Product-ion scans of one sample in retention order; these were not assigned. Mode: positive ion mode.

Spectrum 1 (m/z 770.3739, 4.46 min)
[
150.0539 999
129.0977 879
198.0812 764
263.1337 663
136.0718 585
693.8417 534
240.1277 391
84.0783 374
215.1341 361
86.0938 355
102.0514 352
329.1707 335
183.1427 323
120.0783 321
216.0933 318
694.3420 310
715.3581 265
500.2550 256
242.1756 251
264.1360 251
197.1213 234
499.7535 234
528.2966 220
715.8532 219
457.2603 217
671.3245 216
369.1586 215
301.1781 213
]

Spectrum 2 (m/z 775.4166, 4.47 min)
[
775.4249 999
110.0710 562
129.1022 560
263.1026 286
150.0582 273
120.0797 262
183.1496 258
235.1065 229
86.0974 226
214.1202 200
84.0432 181
143.1197 178
262.1170 172
771.9144 157
137.0816 153
701.8828 149
189.0872 148
136.0738 145
245.0877 144
772.9151 143
84.0807 139
753.8983 136
458.1999 130
233.1661 127
267.1060 126
701.3977 126
715.8508 126
360.1962 122
]

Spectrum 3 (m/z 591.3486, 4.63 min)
[
278.1906 999
233.1338 288
279.1935 248
117.0683 98
191.0853 66
179.0889 65
234.1385 59
205.1006 45
84.0804 44
155.0844 43
105.0722 40
120.0815 37
193.1045 36
219.0944 34
199.1063 33
506.2506 32
253.1286 31
102.0550 30
271.1012 29
313.0751 27
118.0742 27
213.0912 27
244.1283 27
173.0568 26
166.0910 25
203.1009 25
101.0693 23
129.1026 23
]

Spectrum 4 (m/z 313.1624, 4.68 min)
[
313.1605 999
168.0824 100
175.1183 98
298.0520 94
193.9528 93
95.0841 80
260.9094 77
86.0963 76
151.0210 75
129.0766 74
64.8816 71
268.9139 70
290.8970 70
134.0587 67
208.1348 67
237.1559 67
150.1574 66
216.0613 66
128.1095 65
148.1254 65
311.0487 64
148.0891 63
48.9121 62
106.0639 62
149.0559 62
126.0345 61
147.0603 60
150.0648 60
]

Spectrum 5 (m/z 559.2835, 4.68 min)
[
502.7419 999
407.1976 648
429.2070 574
559.2809 559
503.2408 550
480.7260 465
120.0798 462
349.6587 389
358.6714 367
373.7005 365
479.7397 361
457.7257 360
429.7119 334
480.2391 320
407.6977 316
481.2255 289
323.1656 267
169.1335 266
396.7004 260
360.1870 229
458.2187 222
217.1286 221
474.1931 212
493.7282 201
503.7478 200
537.2690 177
430.2144 172
136.0741 170
]

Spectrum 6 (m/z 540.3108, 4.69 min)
[
169.1337 999
310.1417 531
197.1277 503
120.0797 487
409.2064 453
296.1967 417
381.2144 383
473.2717 362
395.2632 335
292.1266 328
195.1117 307
217.1347 276
492.3153 253
393.2462 246
132.1014 232
396.2654 222
508.2770 203
294.1813 184
474.2766 184
279.1720 165
245.1227 164
199.1383 151
342.1794 150
268.2021 148
185.0928 143
376.2263 139
377.2287 135
367.2662 131
]

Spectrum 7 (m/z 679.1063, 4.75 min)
[
351.0480 999
129.1040 383
468.7859 197
281.1408 189
229.1276 180
511.2452 175
244.1317 170
155.0819 160
622.0242 159
558.7639 152
353.0530 149
334.1497 146
542.2437 145
136.0769 141
351.2235 141
372.7033 141
407.1847 138
121.1089 137
592.1705 133
159.0845 132
501.5558 132
450.1740 129
564.8893 127
341.6847 125
611.2263 125
270.1778 124
599.2737 124
161.0645 122
]

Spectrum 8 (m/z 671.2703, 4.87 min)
[
671.2711 999
129.1017 185
120.0803 151
332.1249 76
217.0383 71
110.0686 70
136.0785 60
257.0767 56
458.4829 54
129.0743 53
427.2459 49
611.2689 48
271.1482 47
133.0847 46
235.0481 45
483.7054 44
130.0858 43
354.2139 43
528.1436 43
314.1732 42
452.1246 42
492.2367 42
527.6732 42
113.0587 41
192.0725 41
412.2223 41
316.1389 40
321.6840 40
]

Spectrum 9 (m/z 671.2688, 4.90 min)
[
671.2704 999
129.1004 122
136.0739 71
268.1450 68
497.8449 57
137.0798 54
433.4274 53
538.5926 52
279.1177 51
504.8331 51
512.2388 51
102.0890 51
512.7068 51
653.3251 51
214.1107 49
138.0585 49
397.7171 49
189.1113 47
310.1151 47
353.3799 47
147.0803 47
148.0769 47
219.0902 47
468.3492 47
518.2402 47
525.2875 47
537.2186 47
120.0835 46
]

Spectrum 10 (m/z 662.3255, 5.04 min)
[
343.1652 999
331.1656 653
494.2291 384
344.1689 235
508.2473 231
164.0699 205
329.1498 199
166.0882 149
496.2422 146
180.1031 117
332.1675 107
495.2331 87
330.1517 84
482.2275 82
345.1748 68
509.2462 67
317.1512 53
165.0747 44
129.0968 41
497.2510 36
285.1617 34
271.1422 33
136.0755 31
483.2379 31
144.0809 29
331.2190 28
243.1352 25
510.2526 25
]

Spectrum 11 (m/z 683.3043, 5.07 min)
[
683.3038 999
353.1473 437
351.1295 421
129.1013 403
147.1133 400
321.1566 384
586.2449 382
84.0834 369
504.2113 348
519.2308 340
473.2093 311
319.1483 298
518.2292 296
516.2485 288
173.1290 280
530.2250 272
487.2415 264
543.2670 261
120.0840 254
242.1875 248
456.8372 246
395.2077 230
380.1120 225
341.1458 222
143.1181 220
539.6913 220
286.8963 217
464.2259 212
]

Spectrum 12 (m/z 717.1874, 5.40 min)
[
717.1868 999
644.1573 825
645.1613 323
646.1597 304
657.1672 237
647.1572 196
659.1674 183
639.1541 165
86.0976 132
641.1558 125
129.1035 118
159.0984 113
648.1591 113
159.0750 111
243.1444 106
700.1699 105
201.1246 99
661.1766 98
681.1733 93
187.1047 92
682.1740 91
484.2863 89
419.3687 86
626.1467 85
643.1541 81
704.1537 79
84.0463 78
507.3018 78
]

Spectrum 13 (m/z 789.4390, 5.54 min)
[
789.4377 999
331.0648 417
332.0598 159
129.1006 121
175.1183 109
481.3731 107
187.0721 93
492.9297 93
200.1370 88
257.2202 88
570.3075 88
722.3892 87
657.3800 83
84.0811 80
195.1513 79
479.2119 76
658.3386 75
656.4578 74
726.4663 74
447.2579 73
177.8728 72
584.8788 72
679.1736 72
84.0410 71
385.3117 71
491.8357 71
625.3385 71
699.3079 71
]

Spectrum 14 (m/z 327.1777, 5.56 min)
[
251.1158 999
233.1049 596
215.0957 577
327.1748 577
325.2706 282
105.0671 227
238.1146 216
84.9590 212
197.0891 212
198.0931 189
209.1052 172
234.1139 166
252.1168 166
222.1153 161
253.1166 150
259.9277 150
110.9925 148
199.0935 144
138.1263 142
281.0442 140
101.8943 138
202.8968 138
88.0403 136
107.0715 136
228.9110 136
219.9111 134
229.0614 134
230.0976 134
]

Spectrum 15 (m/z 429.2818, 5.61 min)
[
429.2823 999
387.2391 209
133.0642 134
334.1608 81
108.0488 60
152.9277 58
381.8351 58
396.1373 56
158.0763 54
197.0862 54
249.0448 54
318.7318 54
105.0672 53
383.1181 53
282.0338 52
81.0716 51
132.1072 51
286.0352 51
315.3585 51
131.0514 50
221.0486 50
326.8954 50
254.0800 49
275.2015 49
194.0947 48
305.0581 48
313.2038 48
314.1382 48
]

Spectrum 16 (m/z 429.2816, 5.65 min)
[
429.2816 999
84.0792 158
411.3662 142
338.8868 138
271.0371 136
94.0661 121
281.8546 109
388.2389 108
256.9462 98
387.2348 98
407.0243 98
332.2411 92
393.9640 92
203.0895 91
89.0617 90
412.1256 89
321.0356 86
382.2741 84
90.9799 83
373.1449 83
308.9766 80
359.8656 80
364.9117 80
246.0826 78
290.9004 78
422.7219 78
349.3596 76
366.9995 76
]

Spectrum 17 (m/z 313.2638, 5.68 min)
[
313.2605 999
243.1854 702
105.0671 343
210.0840 321
139.1205 162
244.1898 129
149.0122 128
122.9668 116
198.9126 116
106.0741 113
211.0905 110
118.9874 107
190.1351 106
291.9081 106
299.9064 106
209.2050 105
215.0974 102
204.0480 100
170.9630 99
240.8992 99
125.0499 98
280.1084 96
230.1277 95
280.1517 95
103.0514 94
185.0681 94
172.0904 92
181.0658 92
]

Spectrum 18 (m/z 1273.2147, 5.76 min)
[
276.1349 999
120.0815 542
389.2180 435
165.1034 344
129.1048 270
86.0939 207
277.1408 205
201.1247 200
502.3160 200
121.0827 194
312.1856 194
213.1607 190
1012.8071 189
259.1068 180
229.1155 177
474.2977 168
166.1037 167
186.0870 167
242.0782 165
503.3111 163
558.2532 157
210.0895 147
294.1934 135
665.5500 131
1253.0199 130
721.3395 128
718.7018 126
784.7592 126
]

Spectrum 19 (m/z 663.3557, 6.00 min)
[
663.3564 999
493.2547 112
622.0391 109
209.1146 102
365.0988 92
503.1330 86
174.1017 84
501.3332 84
163.1399 83
533.1949 83
509.2279 82
353.1837 81
373.1602 81
380.9808 81
143.1261 79
253.1017 79
538.2607 79
566.2603 79
123.0793 77
364.1373 77
401.8710 77
234.9111 75
343.2261 74
384.9879 74
515.1451 74
389.2354 73
502.3085 73
618.3253 73
]

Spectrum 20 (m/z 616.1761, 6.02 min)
[
616.1732 999
557.1619 196
558.1674 149
559.1677 79
614.2032 69
315.1465 65
555.1653 63
343.1277 60
140.0911 57
275.1796 54
373.8901 54
408.8470 53
327.1982 52
393.1554 51
414.2914 51
580.9861 51
120.0850 50
177.0994 50
609.0215 50
187.1509 50
140.0675 49
229.0945 49
311.1222 49
451.7063 49
313.9125 48
339.1026 48
415.2940 48
390.1537 47
]

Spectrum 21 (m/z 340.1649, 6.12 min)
[
237.0287 999
201.0054 946
293.0524 798
219.0186 792
98.9744 574
143.0005 381
131.0018 326
149.0125 317
219.0524 271
259.1369 265
156.0371 264
110.9755 262
317.2003 248
189.0077 245
215.0283 245
158.9950 231
261.0276 227
161.0103 216
279.0421 205
182.9982 202
220.0250 199
124.9933 196
191.0392 196
138.0272 193
119.0142 190
168.0361 188
97.0275 175
203.0258 173
]

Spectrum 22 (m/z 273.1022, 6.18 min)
[
167.0615 999
185.0713 359
140.0475 187
168.0626 98
273.1010 89
213.0672 69
172.9503 67
186.0742 63
95.0838 60
118.0029 53
246.9879 52
119.0591 49
230.9398 48
187.2190 46
181.1035 44
191.0822 44
151.1530 44
187.0395 43
212.2447 43
243.9171 42
246.0609 42
120.0394 40
175.0368 40
167.0248 40
215.0953 40
93.0643 39
128.0511 38
142.0675 38
]

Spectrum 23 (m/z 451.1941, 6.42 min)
[
405.1625 999
423.1699 651
369.1428 330
387.1515 304
351.1280 157
424.1717 148
403.1202 145
408.1679 135
370.1434 133
183.0830 130
380.3097 129
402.2097 123
425.1779 121
121.0630 117
205.1129 117
110.0979 115
348.0267 115
239.1590 114
317.3418 114
140.0699 112
327.2126 112
127.0317 110
391.2286 109
391.1830 107
237.1160 106
370.3773 106
381.0865 106
404.8133 104
]

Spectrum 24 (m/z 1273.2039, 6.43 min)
[
276.1329 999
120.0803 527
389.2150 332
165.1020 240
242.0806 176
1273.2084 145
277.1337 134
502.2944 112
601.3605 111
183.1487 107
259.1074 107
355.2260 107
397.1980 102
129.0993 95
261.1334 94
84.0792 93
103.0570 92
390.2238 91
260.1093 84
186.0895 83
1117.7889 83
503.3034 82
269.8764 80
604.7901 77
602.3664 76
227.1398 74
1157.6233 72
980.1015 71
]

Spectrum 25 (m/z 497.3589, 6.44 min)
[
497.3594 999
276.2987 127
412.2869 113
164.1494 112
149.1287 107
137.0652 105
95.0902 102
353.2231 101
216.1080 97
145.0111 96
209.0420 95
368.8753 95
261.1294 92
332.2518 92
231.0393 91
344.8964 91
291.1953 89
314.2754 87
347.1632 87
381.2912 87
287.8972 86
249.1293 85
472.2009 85
161.1300 84
165.1417 84
403.2030 84
211.1483 82
439.3051 81
]

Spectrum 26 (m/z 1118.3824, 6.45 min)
[
644.0129 999
497.3596 589
498.3633 205
645.0075 111
646.0261 61
217.1367 55
421.3385 55
644.1309 54
443.2204 52
499.3721 46
515.3714 43
213.0866 42
670.8735 41
756.9832 40
869.9540 40
872.9822 39
866.0593 38
479.8647 38
726.3749 38
791.3181 38
157.1353 37
587.3427 37
748.1867 37
732.6193 37
166.0934 36
420.8069 36
501.3173 36
272.1837 36
]

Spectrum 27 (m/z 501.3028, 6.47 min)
[
501.3026 999
498.3592 55
499.3142 55
331.9908 50
393.8769 48
499.3765 48
268.1352 45
421.1845 45
442.8353 45
272.9154 44
181.1300 44
340.2272 42
427.3527 40
277.2378 39
225.1071 38
188.1284 37
429.1216 37
156.0332 36
260.1383 36
148.0455 35
259.0438 35
444.8037 35
145.1068 35
326.3033 35
418.8720 35
171.9886 34
440.0078 34
261.1283 34
]

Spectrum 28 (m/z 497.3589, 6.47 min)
[
495.2700 999
497.3607 129
461.3288 65
344.3722 56
383.3512 54
495.3333 53
170.9890 51
227.0628 51
403.8283 46
212.0475 45
294.8602 43
358.1606 43
184.0768 42
238.1363 42
95.0867 41
492.3248 41
315.9020 41
182.9888 40
485.1789 40
488.2488 40
399.1416 39
427.6691 39
129.0960 39
191.0600 39
421.2269 39
173.1376 38
340.1172 38
355.8994 38
]

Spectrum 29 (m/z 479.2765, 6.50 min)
[
479.2762 999
407.1693 128
369.1439 113
99.0469 92
305.0787 89
122.0866 88
163.1500 87
403.1551 81
162.9165 78
435.3126 78
232.1859 76
290.8969 76
389.1725 76
185.1005 75
307.1063 75
333.2054 75
305.9056 74
147.1109 72
115.0863 71
272.8498 71
370.0598 71
323.1568 70
365.8918 70
470.5305 70
167.0940 69
225.0445 69
304.1870 69
421.0091 69
]

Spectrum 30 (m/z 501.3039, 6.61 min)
[
501.3020 999
261.1458 188
262.1475 67
263.1986 30
189.0930 16
339.2519 14
265.2134 13
131.0581 12
110.9757 12
496.5108 11
407.2888 11
185.0491 11
208.1576 11
329.2041 11
393.0686 11
149.0292 11
408.3607 11
411.4235 11
378.7374 10
408.7745 10
497.1844 10
305.1238 10
394.6546 10
283.1977 10
443.7185 10
129.0992 10
259.1325 10
276.1037 10
]

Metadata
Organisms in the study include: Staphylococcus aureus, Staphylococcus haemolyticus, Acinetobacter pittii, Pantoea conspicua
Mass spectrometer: maXis
Extract: 50% methanol
Method: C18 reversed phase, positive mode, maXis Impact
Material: bacterial isolate extract
Title: Metabolome vs Metagenome Project
